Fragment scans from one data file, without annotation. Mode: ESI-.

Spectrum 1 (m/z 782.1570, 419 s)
782.1577;100
202.0788;56

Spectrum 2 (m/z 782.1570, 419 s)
782.4925;64
782.1572;100

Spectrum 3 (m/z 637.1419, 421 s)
637.1440;100
637.0283;53

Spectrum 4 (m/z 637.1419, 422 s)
637.1419;100

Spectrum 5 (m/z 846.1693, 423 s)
846.1695;100
202.0788;14

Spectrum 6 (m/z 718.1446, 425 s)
718.1448;100
202.0788;81

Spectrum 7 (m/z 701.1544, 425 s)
701.1544;100
202.0788;25

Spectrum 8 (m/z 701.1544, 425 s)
701.1540;100
202.0788;24

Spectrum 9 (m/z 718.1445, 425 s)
718.1457;18
282.2518;84
281.2484;100
256.2363;31
255.2327;40
202.0788;18

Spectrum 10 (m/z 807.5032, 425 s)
807.5032;100

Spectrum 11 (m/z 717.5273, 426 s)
717.5273;45
716.5239;100

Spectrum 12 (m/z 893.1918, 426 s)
893.1918;100
707.1429;15
687.1365;11

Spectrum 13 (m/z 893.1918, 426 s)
893.1909;100
707.1428;15
202.0788;13

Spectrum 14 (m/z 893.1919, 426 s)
893.1922;100
807.5047;19

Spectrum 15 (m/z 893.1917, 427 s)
707.1428;100
687.1376;71
202.0788;83

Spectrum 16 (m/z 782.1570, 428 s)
782.1580;100
202.0788;36

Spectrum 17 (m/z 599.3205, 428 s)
599.3205;100

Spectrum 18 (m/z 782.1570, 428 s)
782.1576;100
202.0788;46

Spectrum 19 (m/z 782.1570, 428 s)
782.4945;100
782.1594;67

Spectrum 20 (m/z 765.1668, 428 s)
765.1668;100
745.1615;5
619.1321;5
202.0788;16
85.0197;5

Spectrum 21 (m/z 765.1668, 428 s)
765.1667;100
202.0788;14

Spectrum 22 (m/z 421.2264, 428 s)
421.2264;100

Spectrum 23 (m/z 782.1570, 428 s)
782.1570;100
765.1668;30

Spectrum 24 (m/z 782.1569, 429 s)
782.1573;100
202.0788;27

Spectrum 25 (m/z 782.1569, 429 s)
782.4944;100
782.1583;95

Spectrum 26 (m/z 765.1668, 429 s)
765.1664;100
202.0788;14

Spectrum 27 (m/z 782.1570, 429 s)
202.0788;100

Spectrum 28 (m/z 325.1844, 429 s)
325.1846;100
202.0788;4

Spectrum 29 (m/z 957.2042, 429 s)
957.2042;100
771.1556;12
751.1496;11

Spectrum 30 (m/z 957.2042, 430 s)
957.2043;100
771.1553;14
751.1487;13
731.1435;9

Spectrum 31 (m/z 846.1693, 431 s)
846.1694;100
202.0788;22

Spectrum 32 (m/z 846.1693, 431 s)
846.1702;100
202.0788;24

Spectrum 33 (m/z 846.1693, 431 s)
846.1694;100
830.1826;15
829.1793;51

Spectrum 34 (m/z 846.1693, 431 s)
846.1689;100
202.0788;17

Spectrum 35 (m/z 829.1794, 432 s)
829.1794;100

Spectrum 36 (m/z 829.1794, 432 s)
663.1375;34
643.1290;27
202.0788;100

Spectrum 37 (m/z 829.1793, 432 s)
829.1790;100
809.1750;5
663.1346;6
202.0788;9

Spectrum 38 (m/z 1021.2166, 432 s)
1021.2158;100
815.1609;12

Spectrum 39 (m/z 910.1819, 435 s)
910.1818;100
202.0788;20

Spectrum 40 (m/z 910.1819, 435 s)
910.1816;100
202.0788;16
